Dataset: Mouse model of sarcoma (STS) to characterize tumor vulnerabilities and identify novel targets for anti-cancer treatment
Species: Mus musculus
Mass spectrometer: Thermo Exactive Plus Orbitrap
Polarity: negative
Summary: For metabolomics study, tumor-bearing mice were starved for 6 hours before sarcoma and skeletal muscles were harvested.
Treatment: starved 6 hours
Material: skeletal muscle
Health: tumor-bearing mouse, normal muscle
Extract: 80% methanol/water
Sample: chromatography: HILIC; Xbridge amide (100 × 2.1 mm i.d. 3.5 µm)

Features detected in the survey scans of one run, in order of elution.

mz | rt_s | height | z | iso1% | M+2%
193.013 | 266 | 1.1e4 | - | - | -
71.025 | 266 | 9.7e3 | - | - | -
112.041 | 266 | 9.3e3 | - | - | -
84.009 | 267 | 1.2e4 | - | - | -
185.118 | 267 | 8.0e3 | - | - | -
97.004 | 270 | 3.7e5 | 1 | 4 | -
135.030 | 270 | 2.7e5 | - | - | -
139.985 | 270 | 1.8e5 | - | - | -
140.010 | 270 | 8.9e4 | - | - | -
158.034 | 270 | 7.8e4 | 1 | 5 | -
239.040 | 270 | 4.3e4 | - | - | -
305.099 | 270 | 3.7e4 | 1 | 15 | -
337.063 | 270 | 3.5e4 | - | - | -
211.040 | 270 | 2.3e4 | - | - | -
179.038 | 270 | 2.0e4 | - | - | -
269.051 | 270 | 1.1e4 | - | - | -
214.995 | 270 | 1.0e4 | - | - | -
218.122 | 270 | 1.0e4 | - | - | -
115.028 | 270 | 9.4e3 | - | - | -
720.358 | 270 | 8.5e3 | - | - | -
762.513 | 271 | 2.2e5 | 1 | 51 | -
739.352 | 271 | 3.4e4 | - | - | -
96.179 | 271 | 2.8e4 | - | - | -
163.113 | 271 | 1.8e4 | - | - | -
155.046 | 271 | 1.6e4 | - | - | -
179.019 | 271 | 1.2e4 | - | - | -
315.081 | 271 | 8.3e3 | - | - | -
257.078 | 275 | 8.7e3 | - | - | -
163.061 | 276 | 3.1e4 | - | - | -
296.100 | 276 | 1.7e4 | - | - | -
890.596 | 278 | 5.8e4 | 1 | 55 | -
794.413 | 278 | 4.1e4 | - | - | -
764.550 | 278 | 1.9e4 | 1 | 51 | -
740.353 | 278 | 8.7e3 | - | - | -
115.076 | 279 | 1.8e5 | 1 | 7 | -
158.119 | 279 | 9.0e4 | 1 | 9 | -
738.349 | 279 | 8.7e4 | - | - | -
788.528 | 279 | 8.5e4 | 1 | 49 | -
766.382 | 279 | 4.1e4 | 1 | 37 | -
93.400 | 279 | 1.7e4 | - | - | -
109.052 | 279 | 1.6e4 | - | - | -
240.099 | 281 | 1.4e4 | - | - | -
152.058 | 286 | 7.7e3 | - | - | -
124.063 | 288 | 1.0e4 | - | - | -
129.019 | 289 | 2.1e5 | - | - | -
155.002 | 289 | 8.4e4 | - | - | -
110.036 | 289 | 1.9e4 | - | - | -
795.416 | 289 | 1.7e4 | - | - | -
299.125 | 289 | 1.2e4 | - | - | -
823.447 | 289 | 9.3e3 | - | - | -
98.036 | 289 | 9.2e3 | - | - | -
245.043 | 291 | 2.0e5 | 1 | 7 | 2
359.146 | 291 | 2.2e4 | 1 | 17 | -
238.135 | 291 | 1.6e4 | - | - | -
93.512 | 291 | 1.2e4 | - | - | -
389.310 | 292 | 1.2e4 | - | - | -
843.561 | 292 | 1.0e4 | - | - | -
90.734 | 292 | 1.0e4 | - | - | -
135.066 | 294 | 1.2e4 | - | - | -
257.089 | 294 | 8.8e3 | - | - | -
340.250 | 296 | 1.1e4 | - | - | -
117.046 | 298 | 2.4e5 | 1 | 8 | -
210.104 | 298 | 2.2e5 | 1 | 13 | -
790.566 | 298 | 2.0e5 | - | - | -
710.318 | 298 | 1.6e5 | 1 | 35 | 8
114.936 | 298 | 7.0e4 | - | - | -
747.519 | 298 | 6.9e4 | - | - | -
93.401 | 298 | 3.6e4 | - | - | -
738.511 | 298 | 3.0e4 | - | - | -
822.443 | 298 | 2.1e4 | - | - | -
270.125 | 298 | 2.0e4 | - | - | -
849.591 | 298 | 1.6e4 | - | - | -
93.512 | 298 | 1.6e4 | - | - | -
109.004 | 298 | 1.4e4 | - | - | -
226.083 | 299 | 1.7e5 | - | - | -
286.105 | 304 | 2.5e4 | 1 | 14 | -
156.103 | 304 | 9.1e3 | - | - | -
866.595 | 305 | 3.0e5 | 1 | 48 | -
746.516 | 305 | 1.5e5 | - | - | -
791.569 | 305 | 9.7e4 | 1 | 26 | -
764.524 | 305 | 3.5e4 | - | - | -
848.587 | 305 | 2.8e4 | - | - | -
181.072 | 305 | 2.7e4 | - | - | -
227.087 | 305 | 1.9e4 | - | - | -
739.514 | 305 | 1.3e4 | - | - | -
90.845 | 305 | 1.3e4 | - | - | -
96.291 | 305 | 9.4e3 | - | - | -
196.025 | 305 | 8.2e3 | - | - | -
121.051 | 306 | 3.9e4 | - | - | -
238.087 | 306 | 2.7e4 | 1 | 26 | -
93.046 | 306 | 1.6e4 | - | - | -
850.477 | 306 | 1.0e4 | - | - | -
126.031 | 308 | 1.1e4 | - | - | -
157.123 | 309 | 1.3e5 | - | - | -
772.534 | 309 | 4.3e4 | 1 | 50 | -
765.528 | 309 | 1.8e4 | - | - | -
114.936 | 312 | 6.5e4 | - | - | -
160.062 | 313 | 2.7e4 | - | - | -
194.098 | 313 | 7.9e3 | - | - | -
90.734 | 315 | 4.3e4 | - | - | -
253.093 | 321 | 2.3e5 | 1 | 10 | -
193.072 | 321 | 1.2e5 | 1 | 9 | -
114.936 | 321 | 6.5e4 | - | - | -
267.068 | 321 | 3.6e4 | - | - | -
165.077 | 321 | 2.9e4 | - | - | -
268.071 | 321 | 2.8e4 | - | - | -
714.511 | 321 | 2.6e4 | 1 | 40 | -
90.845 | 321 | 2.5e4 | - | - | -
802.564 | 321 | 2.0e4 | - | - | -
267.089 | 321 | 1.8e4 | - | - | -
878.595 | 321 | 9.2e3 | 1 | 69 | -
229.049 | 321 | 8.5e3 | - | - | -
135.031 | 322 | 1.8e5 | - | - | -
303.050 | 322 | 1.2e4 | - | - | -
157.123 | 323 | 1.3e5 | - | - | -
349.077 | 323 | 2.3e4 | - | - | -
239.077 | 323 | 8.5e3 | - | - | -
155.002 | 325 | 8.1e4 | - | - | -
742.539 | 326 | 1.5e4 | - | - | -
803.568 | 326 | 1.1e4 | - | - | -
159.103 | 331 | 2.2e4 | - | - | -
137.036 | 335 | 4.9e4 | - | - | -
139.026 | 335 | 1.1e4 | - | - | -
116.035 | 336 | 1.6e4 | - | - | -
221.093 | 336 | 1.1e4 | - | - | -
150.042 | 338 | 5.2e4 | - | - | -
144.103 | 338 | 2.4e4 | - | - | -
722.516 | 339 | 8.2e4 | 1 | 39 | -
182.032 | 339 | 5.2e4 | - | - | -
789.617 | 339 | 5.2e4 | - | - | -
101.061 | 339 | 4.7e4 | - | - | -
93.046 | 339 | 3.0e4 | - | - | -
850.602 | 339 | 2.2e4 | 1 | 55 | -
740.526 | 339 | 1.9e4 | 1 | 48 | -
89.022 | 339 | 1.5e4 | - | - | -
170.057 | 339 | 1.3e4 | - | - | -
876.618 | 339 | 9.6e3 | 1 | 56 | -
130.051 | 339 | 8.2e3 | - | - | -
93.624 | 339 | 8.0e3 | - | - | -
819.559 | 341 | 1.2e4 | - | - | -
266.090 | 345 | 3.8e4 | - | - | -
790.620 | 347 | 2.6e4 | - | - | -
256.094 | 347 | 1.1e4 | - | - | -
147.066 | 349 | 3.4e4 | - | - | -
163.068 | 349 | 9.6e3 | - | - | -
825.588 | 351 | 1.1e4 | - | - | -
791.624 | 351 | 7.7e3 | - | - | -
223.094 | 352 | 1.2e4 | - | - | -
125.024 | 352 | 8.7e3 | - | - | -
842.597 | 355 | 2.6e5 | 1 | 50 | 14
748.534 | 355 | 6.9e4 | 1 | 49 | 19
309.113 | 355 | 4.1e4 | 1 | 13 | -
824.585 | 355 | 2.3e4 | - | - | -
774.547 | 355 | 1.4e4 | - | - | -
141.013 | 355 | 1.1e4 | - | - | -
97.030 | 355 | 9.8e3 | - | - | -
142.999 | 357 | 8.5e4 | - | - | -
134.865 | 357 | 9.2e3 | - | - | -
163.068 | 358 | 1.2e4 | - | - | -
778.565 | 358 | 1.1e4 | - | - | -
113.024 | 360 | 4.5e4 | - | - | -
156.103 | 360 | 2.3e4 | - | - | -
163.055 | 360 | 1.4e4 | - | - | -
185.043 | 360 | 1.1e4 | - | - | -
855.598 | 360 | 8.4e3 | - | - | -
88.004 | 360 | 7.8e3 | - | - | -
209.067 | 361 | 1.4e5 | 1 | 8 | -
129.019 | 361 | 1.2e5 | - | - | -
245.064 | 361 | 4.0e4 | - | - | -
116.973 | 361 | 8.4e3 | - | - | -
327.130 | 363 | 3.8e4 | 1 | 15 | -
223.094 | 363 | 1.4e4 | - | - | -
151.040 | 363 | 1.1e4 | - | - | -
199.038 | 364 | 1.5e5 | 1 | 8 | 35
826.600 | 364 | 7.0e4 | 1 | 48 | -
223.073 | 364 | 2.1e4 | - | - | -
163.056 | 364 | 1.5e4 | - | - | -
337.078 | 364 | 8.8e3 | - | - | -
265.075 | 366 | 5.7e4 | - | - | -
225.086 | 366 | 3.3e4 | 1 | 14 | -
236.079 | 367 | 9.4e3 | - | - | -
89.027 | 367 | 9.3e3 | - | - | -
854.591 | 369 | 1.4e4 | - | - | -
259.023 | 370 | 9.7e3 | - | - | -
125.900 | 370 | 8.9e3 | - | - | -
801.589 | 370 | 8.7e3 | - | - | -
244.083 | 373 | 1.6e4 | - | - | -
698.517 | 373 | 1.5e4 | - | - | -
164.072 | 375 | 1.8e5 | - | - | -
852.618 | 375 | 7.1e4 | 1 | 56 | -
800.586 | 375 | 1.7e4 | - | - | -
724.530 | 375 | 1.6e4 | 1 | 43 | -
129.019 | 376 | 9.7e4 | - | - | -
278.055 | 376 | 8.4e3 | - | - | -
155.002 | 378 | 9.0e4 | - | - | -
243.082 | 378 | 7.6e4 | - | - | -
121.029 | 378 | 6.1e4 | 1 | 9 | -
95.025 | 378 | 4.1e4 | - | - | -
176.984 | 378 | 2.1e4 | - | - | -
302.100 | 378 | 1.9e4 | - | - | -
173.082 | 378 | 1.6e4 | - | - | -
127.040 | 378 | 1.3e4 | - | - | -
89.028 | 382 | 7.8e3 | - | - | -
114.936 | 384 | 8.6e4 | - | - | -
109.041 | 384 | 6.8e4 | - | - | -
110.036 | 384 | 3.8e4 | - | - | -
74.025 | 384 | 1.8e4 | - | - | -
792.548 | 384 | 1.6e4 | - | - | -
116.035 | 384 | 1.6e4 | - | - | -
243.075 | 384 | 1.0e4 | - | - | -
101.036 | 384 | 1.0e4 | - | - | -
91.030 | 384 | 8.0e3 | - | - | -
146.046 | 385 | 1.7e5 | 1 | 4 | -
217.083 | 385 | 2.6e4 | - | - | -
152.047 | 387 | 8.3e3 | - | - | -
157.123 | 388 | 1.3e5 | - | - | -
182.049 | 388 | 5.3e4 | - | - | -
322.115 | 388 | 1.0e4 | - | - | -
116.051 | 389 | 9.1e4 | - | - | -
99.056 | 389 | 1.3e4 | - | - | -
164.058 | 391 | 1.2e4 | - | - | -
142.999 | 392 | 8.7e4 | - | - | -
164.063 | 392 | 5.7e4 | - | - | -
205.089 | 392 | 1.9e4 | - | - | -
202.987 | 392 | 1.3e4 | - | - | -
84.009 | 392 | 1.1e4 | - | - | -
164.002 | 392 | 1.0e4 | - | - | -
315.081 | 392 | 8.2e3 | - | - | -
105.019 | 393 | 1.2e5 | - | - | -
125.036 | 393 | 5.5e4 | - | - | -
204.080 | 393 | 2.9e4 | - | - | -
203.091 | 393 | 2.2e4 | - | - | -
97.041 | 393 | 1.0e4 | - | - | -
87.056 | 395 | 1.9e4 | - | - | -
115.051 | 396 | 8.2e4 | - | - | -
117.014 | 396 | 1.3e4 | - | - | -
175.016 | 396 | 1.2e4 | - | - | -
203.095 | 396 | 1.1e4 | - | - | -
125.900 | 397 | 8.5e3 | - | - | -
116.051 | 398 | 1.2e5 | - | - | -
142.066 | 398 | 4.3e4 | - | - | -
166.076 | 398 | 4.1e4 | - | - | -
119.050 | 398 | 3.5e4 | - | - | -
130.079 | 398 | 3.3e4 | - | - | -
398.157 | 398 | 3.0e4 | - | - | -
191.108 | 398 | 2.7e4 | - | - | -
159.093 | 398 | 2.4e4 | - | - | -
164.083 | 398 | 2.1e4 | - | - | -
351.133 | 398 | 2.1e4 | - | - | -
222.030 | 398 | 1.8e4 | - | - | -
164.140 | 398 | 1.6e4 | - | - | -
232.059 | 398 | 1.5e4 | - | - | -
164.047 | 398 | 1.5e4 | - | - | -
164.095 | 398 | 1.3e4 | - | - | -
241.030 | 398 | 1.1e4 | - | - | -
437.168 | 398 | 1.1e4 | - | - | -
183.103 | 398 | 1.1e4 | - | - | -
261.041 | 398 | 1.1e4 | - | - | -
124.063 | 398 | 9.4e3 | - | - | -
180.016 | 398 | 8.7e3 | - | - | -
242.034 | 398 | 8.7e3 | - | - | -
185.082 | 398 | 8.0e3 | - | - | -
790.542 | 399 | 2.5e5 | 1 | 52 | -
892.612 | 399 | 2.2e5 | 1 | 53 | 17
246.075 | 399 | 1.7e5 | 1 | 11 | -
296.074 | 399 | 1.3e5 | 1 | 8 | -
802.601 | 399 | 9.9e4 | 1 | 50 | 7
285.086 | 399 | 5.4e4 | 1 | 14 | -
362.121 | 399 | 5.2e4 | 1 | 16 | -
828.615 | 399 | 4.2e4 | 1 | 55 | -
804.578 | 399 | 3.8e4 | 1 | 49 | -
225.065 | 399 | 3.3e4 | - | - | -
241.217 | 399 | 3.1e4 | - | - | -
830.593 | 399 | 2.7e4 | 1 | 70 | -
351.105 | 399 | 2.3e4 | - | - | -
327.182 | 399 | 2.2e4 | - | - | -
322.061 | 399 | 2.2e4 | - | - | -
301.052 | 399 | 2.1e4 | - | - | -
267.091 | 399 | 1.9e4 | - | - | -
293.176 | 399 | 1.8e4 | - | - | -
325.066 | 399 | 1.8e4 | - | - | -
118.066 | 399 | 1.6e4 | - | - | -
218.068 | 399 | 1.6e4 | - | - | -
800.586 | 399 | 1.5e4 | - | - | -
820.572 | 399 | 1.5e4 | - | - | -
774.548 | 399 | 1.5e4 | - | - | -
794.555 | 399 | 1.4e4 | - | - | -
716.526 | 399 | 1.3e4 | - | - | -
390.144 | 399 | 1.3e4 | - | - | -
206.155 | 399 | 1.3e4 | - | - | -
130.993 | 399 | 1.2e4 | - | - | -
207.077 | 399 | 1.2e4 | - | - | -
260.060 | 399 | 1.1e4 | - | - | -
194.068 | 399 | 8.8e3 | - | - | -
854.627 | 399 | 8.7e3 | - | - | -
368.162 | 399 | 7.7e3 | - | - | -
792.581 | 400 | 3.1e5 | 1 | 47 | 13
153.031 | 400 | 2.1e5 | 1 | 7 | -
868.613 | 400 | 1.4e5 | 1 | 59 | 14
840.582 | 400 | 1.1e5 | 1 | 44 | -
227.202 | 400 | 9.6e4 | 1 | 19 | -
164.065 | 400 | 9.1e4 | - | - | -
219.175 | 400 | 8.1e4 | - | - | -
844.610 | 400 | 4.1e4 | 1 | 32 | -
766.544 | 400 | 4.1e4 | 1 | 38 | -
185.112 | 400 | 3.9e4 | - | - | -
164.081 | 400 | 3.0e4 | - | - | -
204.064 | 400 | 3.0e4 | - | - | -
776.586 | 400 | 2.4e4 | 1 | 40 | -
170.057 | 400 | 2.0e4 | - | - | -
146.061 | 400 | 1.7e4 | - | - | -
923.652 | 400 | 1.5e4 | - | - | -
164.003 | 400 | 1.5e4 | - | - | -
356.160 | 400 | 1.5e4 | - | - | -
302.052 | 400 | 1.1e4 | - | - | -
110.025 | 400 | 9.7e3 | - | - | -
742.541 | 400 | 9.5e3 | - | - | -
554.347 | 400 | 8.8e3 | - | - | -
200.068 | 400 | 8.4e3 | - | - | -
282.042 | 400 | 8.4e3 | - | - | -
878.632 | 400 | 8.4e3 | - | - | -
145.087 | 400 | 8.3e3 | - | - | -
762.512 | 400 | 8.2e3 | - | - | -
157.123 | 402 | 1.7e5 | - | - | -
233.155 | 402 | 9.1e4 | 1 | 18 | -
164.079 | 402 | 8.5e4 | - | - | -
164.077 | 402 | 6.6e4 | - | - | -
144.046 | 402 | 5.7e4 | - | - | -
199.170 | 402 | 5.3e4 | - | - | -
761.587 | 402 | 4.2e4 | 1 | 47 | -
143.071 | 402 | 2.1e4 | - | - | -
246.065 | 402 | 2.1e4 | - | - | -
265.044 | 402 | 2.0e4 | - | - | -
123.056 | 402 | 1.7e4 | - | - | -
244.060 | 402 | 1.6e4 | - | - | -
582.378 | 402 | 1.4e4 | - | - | -
262.049 | 402 | 1.3e4 | - | - | -
850.600 | 402 | 1.3e4 | - | - | -
213.186 | 402 | 1.2e4 | - | - | -
325.185 | 402 | 1.1e4 | - | - | -
306.084 | 402 | 9.6e3 | - | - | -
190.051 | 403 | 1.9e4 | - | - | -
235.109 | 403 | 1.8e4 | - | - | -
151.026 | 403 | 1.8e4 | - | - | -
298.070 | 403 | 1.7e4 | - | - | -
243.075 | 403 | 1.5e4 | - | - | -
148.063 | 403 | 1.2e4 | - | - | -
158.119 | 403 | 9.4e3 | - | - | -
333.122 | 403 | 7.7e3 | - | - | -
130.082 | 404 | 2.0e5 | - | - | -
287.052 | 404 | 1.0e5 | 1 | 13 | -
138.023 | 404 | 8.7e4 | - | - | -
111.020 | 404 | 7.8e4 | - | - | -
130.081 | 404 | 7.7e4 | - | - | -
317.149 | 404 | 4.7e4 | - | - | -
130.038 | 404 | 4.0e4 | - | - | -
130.103 | 404 | 3.8e4 | - | - | -
130.135 | 404 | 3.2e4 | - | - | -
130.077 | 404 | 3.1e4 | - | - | -
281.249 | 404 | 2.9e4 | - | - | -
224.165 | 404 | 2.7e4 | - | - | -
117.015 | 404 | 2.5e4 | - | - | -
258.171 | 404 | 2.4e4 | - | - | -
356.104 | 404 | 2.3e4 | - | - | -
315.069 | 404 | 2.0e4 | - | - | -
183.041 | 404 | 1.9e4 | - | - | -
272.150 | 404 | 1.7e4 | - | - | -
269.249 | 404 | 1.5e4 | - | - | -
309.171 | 404 | 1.5e4 | - | - | -
863.655 | 404 | 1.4e4 | - | - | -
149.061 | 404 | 1.4e4 | - | - | -
744.554 | 404 | 1.2e4 | - | - | -
284.100 | 404 | 1.1e4 | - | - | -
299.138 | 404 | 1.1e4 | - | - | -
127.897 | 404 | 9.0e3 | - | - | -
122.072 | 404 | 8.8e3 | - | - | -
196.994 | 404 | 8.4e3 | - | - | -
231.135 | 405 | 5.0e4 | 1 | 12 | -
416.022 | 405 | 4.2e4 | - | - | -
198.075 | 405 | 2.4e4 | - | - | -
889.670 | 405 | 2.4e4 | 1 | 62 | -
304.080 | 405 | 1.6e4 | - | - | -
248.057 | 405 | 1.6e4 | - | - | -
113.061 | 405 | 1.3e4 | - | - | -
199.022 | 405 | 1.3e4 | - | - | -
147.947 | 405 | 1.2e4 | - | - | -
174.978 | 405 | 1.1e4 | - | - | -
213.143 | 405 | 1.1e4 | - | - | -
223.134 | 405 | 1.1e4 | - | - | -
167.071 | 405 | 1.1e4 | - | - | -
386.328 | 405 | 9.1e3 | - | - | -
343.091 | 405 | 8.8e3 | - | - | -
279.010 | 405 | 8.7e3 | - | - | -
201.124 | 407 | 1.6e5 | 1 | 13 | -
283.164 | 407 | 8.0e4 | 1 | 18 | -
270.096 | 407 | 3.0e4 | - | - | -
378.242 | 407 | 2.1e4 | - | - | -
188.046 | 407 | 2.0e4 | - | - | -
309.046 | 407 | 1.9e4 | - | - | -
346.056 | 407 | 1.4e4 | - | - | -
